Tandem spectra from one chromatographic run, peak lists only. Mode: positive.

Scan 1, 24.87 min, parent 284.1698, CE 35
80.991 4
94.968 17
108.978 19
121.023 5
121.885 11
135.125 12
136.044 6
137.870 4
149.030 5
151.000 5
152.080 32
155.123 3
156.056 7
163.137 7
165.200 3
171.195 3
180.111 6
182.203 10
188.050 4
191.096 7
192.085 4
210.056 5
211.938 6
213.183 6
224.229 11
226.951 8
228.274 5
238.063 21
238.913 52
240.094 12
242.225 16
248.253 20
248.996 26
265.840 100
266.811 13
270.037 11

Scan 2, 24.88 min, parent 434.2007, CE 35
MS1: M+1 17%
136.032 11
147.004 4
165.042 19
182.001 100
185.232 6
203.163 17
213.114 9
302.202 85
316.068 5
317.264 5
335.191 60
344.273 21
345.181 21
416.054 5

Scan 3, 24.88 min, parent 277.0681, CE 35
144.070 2
147.991 6
158.914 2
176.867 34
187.135 3
201.162 2
203.042 3
217.159 9
221.040 6
230.886 16
235.121 100
235.846 3
239.194 3
246.899 3
249.289 3
257.287 2
259.187 37
260.106 4
271.148 2

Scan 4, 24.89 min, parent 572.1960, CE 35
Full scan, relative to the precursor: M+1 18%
164.914 10
182.031 100
390.971 6
410.081 2
553.526 2

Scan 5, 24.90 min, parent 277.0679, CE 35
148.000 6
156.083 3
158.976 3
176.983 11
188.078 3
231.002 10
235.104 100
248.138 4
259.132 38

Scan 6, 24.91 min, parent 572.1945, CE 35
165.012 10
181.981 100
391.050 3
554.260 3

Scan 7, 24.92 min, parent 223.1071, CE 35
123.029 4
135.028 3
136.900 2
149.074 3
152.060 5
153.046 4
163.052 14
164.155 3
165.081 2
167.058 3
176.903 29
181.126 3
182.074 4
187.082 2
191.140 2
193.030 3
195.105 14
205.068 42
206.096 6
207.001 100
208.149 2
209.015 6

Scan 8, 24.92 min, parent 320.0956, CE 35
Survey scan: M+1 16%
123.927 3
137.058 5
146.934 3
179.092 48
196.948 100
220.090 4
274.933 2
302.070 3

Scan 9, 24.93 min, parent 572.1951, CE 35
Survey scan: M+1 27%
165.023 14
182.108 100
344.047 3

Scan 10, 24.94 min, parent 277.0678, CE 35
147.889 5
176.929 4
217.133 3
230.915 5
235.216 100
249.074 2
259.170 25
259.979 2
271.246 4

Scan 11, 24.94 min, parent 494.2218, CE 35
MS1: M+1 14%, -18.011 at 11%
151.077 100
164.978 5
166.980 4
181.989 37
260.992 5
278.839 5
296.843 5
312.889 55
375.911 3
432.218 2
450.375 3
457.987 3
476.142 7

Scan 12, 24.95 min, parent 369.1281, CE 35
136.010 4
165.043 11
182.075 100
207.098 4
223.145 4
240.986 4
247.209 2
252.908 2
322.951 2
351.183 15

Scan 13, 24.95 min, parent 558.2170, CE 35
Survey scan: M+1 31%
165.018 16
181.960 100
539.393 2
540.203 10

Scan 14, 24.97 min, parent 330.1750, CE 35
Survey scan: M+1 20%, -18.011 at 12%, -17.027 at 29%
133.032 3
150.198 8
151.061 16
168.011 12
198.019 3
283.982 2
286.135 2
311.943 13
312.818 100

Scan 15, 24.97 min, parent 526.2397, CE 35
165.012 14
182.035 100
183.045 7
184.126 4
300.088 3
328.107 3
364.416 2
408.303 5
435.177 3
479.538 4
490.446 5
508.181 5

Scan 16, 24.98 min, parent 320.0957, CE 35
123.973 4
137.014 5
146.947 3
179.038 51
196.831 100
219.901 5
275.053 3
301.949 8

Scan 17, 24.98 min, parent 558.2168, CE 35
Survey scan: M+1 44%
164.932 10
182.065 100
196.923 3
297.022 3
378.400 5
396.133 4
424.248 2
540.098 9

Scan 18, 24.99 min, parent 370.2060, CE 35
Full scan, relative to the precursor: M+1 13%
132.105 100
137.102 6
145.148 2
165.045 6
181.913 15
182.930 9
205.915 2
208.139 8
218.970 3
241.144 3
265.045 6
270.109 6
280.183 5
285.279 3
307.776 4
311.047 4
324.094 6
326.085 8
342.246 7
352.288 20
353.313 3

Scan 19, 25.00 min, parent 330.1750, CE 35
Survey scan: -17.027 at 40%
149.964 6
151.093 18
168.044 13
197.139 5
252.963 2
285.996 3
294.282 3
301.237 2
311.942 18
312.817 100
315.056 2

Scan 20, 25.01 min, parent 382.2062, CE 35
132.072 22
149.161 7
150.947 4
155.892 5
167.072 8
181.150 4
192.195 9
201.187 5
202.071 4
216.975 4
219.252 3
219.923 17
221.927 5
228.119 8
235.146 8
235.952 21
253.237 45
255.205 4
260.214 3
264.158 7
282.206 6
292.727 4
294.028 13
307.061 7
309.975 14
311.024 9
320.134 4
323.050 4
337.206 7
339.086 34
341.166 11
347.245 10
353.430 8
354.333 4
364.280 100

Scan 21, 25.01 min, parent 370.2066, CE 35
132.033 100
165.021 3
182.082 19
183.043 5
190.034 3
208.118 9
239.033 5
241.136 5
247.272 6
270.122 4
312.172 4
323.903 11
324.930 4
326.237 4
334.887 4
352.354 13
353.242 4
360.431 3
361.771 2

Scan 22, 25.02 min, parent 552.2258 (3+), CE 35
165.036 11
182.029 100
184.960 2
208.870 12
238.923 20
258.821 3
295.109 6
314.031 8
323.904 2
334.822 2
370.641 18
390.028 3
420.353 2
433.942 5
435.120 2
489.939 2
507.879 6
533.943 11

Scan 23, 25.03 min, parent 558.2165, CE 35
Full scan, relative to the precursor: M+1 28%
164.949 6
182.069 100
378.003 3
396.039 4
412.143 2
429.329 2
514.202 4
539.943 8

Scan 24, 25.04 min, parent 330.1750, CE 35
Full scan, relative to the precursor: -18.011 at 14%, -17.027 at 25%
150.007 11
151.030 23
168.003 25
188.101 2
198.027 2
284.143 3
285.066 2
286.026 7
294.233 4
295.163 7
312.202 58
312.883 100

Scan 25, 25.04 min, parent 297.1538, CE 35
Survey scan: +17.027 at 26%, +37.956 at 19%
98.897 20
116.851 3
134.969 50
147.058 2
149.888 3
157.150 4
161.192 3
179.073 2
185.045 5
209.135 3
210.046 3
235.061 2
239.145 5
243.302 3
247.722 2
251.215 4
253.238 15
255.093 9
256.097 9
261.138 6
269.243 3
277.010 4
279.145 100
281.160 51
287.993 7

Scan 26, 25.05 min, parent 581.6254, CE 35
293.069 33
314.346 40
317.741 33
349.878 36
362.745 21
367.018 54
399.998 38
405.163 18
406.961 25
418.159 29
419.194 70
453.312 50
492.141 20
507.316 72
514.883 34
537.311 38
563.232 100
564.519 32
565.298 27

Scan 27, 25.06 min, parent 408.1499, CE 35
211.054 100
228.819 4
246.050 3
289.963 7
364.302 2
389.325 2
390.350 2

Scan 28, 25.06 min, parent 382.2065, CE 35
132.058 100
133.957 16
147.087 8
161.001 15
166.990 43
202.872 4
220.215 15
235.061 6
251.154 26
253.298 21
262.949 6
267.052 6
284.137 14
286.198 18
293.335 15
304.041 5
309.306 8
310.009 5
311.878 13
314.215 8
330.045 4
334.350 6
336.002 12
337.310 4
338.172 9
341.357 13
363.963 93
364.775 6
372.692 7
375.658 18

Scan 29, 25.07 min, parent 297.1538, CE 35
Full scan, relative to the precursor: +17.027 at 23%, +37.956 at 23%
98.999 34
134.966 100
153.004 4
175.052 2
210.859 6
212.860 2
219.148 4
235.075 3
239.021 3
242.847 4
251.161 7
253.133 10
255.140 9
256.032 5
261.127 7
276.322 10
276.948 4
279.194 76
281.154 46
288.843 3

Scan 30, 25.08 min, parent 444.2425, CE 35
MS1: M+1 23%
150.965 100
282.118 3
313.023 39
400.305 15
426.133 4

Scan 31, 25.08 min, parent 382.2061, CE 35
132.010 100
166.974 19
168.879 6
172.871 6
174.935 9
203.186 7
217.035 7
218.093 6
220.128 8
226.027 6
235.144 20
244.221 5
248.037 4
250.914 7
253.112 35
261.115 39
262.213 5
267.024 14
267.988 19
284.232 11
292.767 6
300.092 6
301.232 8
304.202 6
309.173 5
309.990 8
311.238 11
314.722 17
323.188 9
328.017 16
328.847 26
337.179 5
346.372 9
354.330 11
364.121 87
365.088 8

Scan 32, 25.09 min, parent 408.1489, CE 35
211.036 100
228.784 5
246.056 5
289.976 2
390.227 2

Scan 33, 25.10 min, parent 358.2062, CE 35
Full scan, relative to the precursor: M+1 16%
150.993 100
152.033 73
179.084 3
196.145 4
197.082 5
313.730 28
340.345 6
341.125 10

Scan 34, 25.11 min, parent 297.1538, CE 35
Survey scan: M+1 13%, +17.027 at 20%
98.976 24
111.107 2
116.998 8
134.955 100
153.066 4
163.002 5
185.122 5
211.090 3
219.058 4
234.951 3
237.089 3
239.154 6
240.037 2
251.109 16
253.164 9
256.042 4
261.214 8
269.011 3
276.795 5
279.240 57
280.192 5
281.020 24
287.817 4

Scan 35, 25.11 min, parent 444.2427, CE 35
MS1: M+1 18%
151.062 100
312.841 44
400.283 8

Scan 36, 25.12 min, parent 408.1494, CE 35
211.022 100
245.943 4

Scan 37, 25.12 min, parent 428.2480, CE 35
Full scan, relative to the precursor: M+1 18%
132.088 17
134.903 70
147.182 2
266.089 9
269.206 3
279.102 5
296.917 100
300.032 12
410.241 13
419.720 7
422.347 3

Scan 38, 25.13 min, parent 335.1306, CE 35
155.060 3
172.991 100
186.193 5
203.914 10
289.057 2
307.089 2
317.153 11
325.971 4

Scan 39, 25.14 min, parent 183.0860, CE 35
68.971 3
98.973 2
111.000 3
129.015 10
136.037 2
137.085 8
141.897 15
146.983 51
164.944 100
166.043 36

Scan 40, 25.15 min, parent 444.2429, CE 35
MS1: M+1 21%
133.024 2
151.003 100
312.865 45
400.221 9

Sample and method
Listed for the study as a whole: Petroselinum crispum, blank sample
MS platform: LTQ-FT (Thermo Fisher Scientific)
Run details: cultivar: Paramount; treatment: greenhouse grown, 34S labeled; organism: Petroselinum crispum; tissue: shoot
Study: LC-MS analysis of parsley
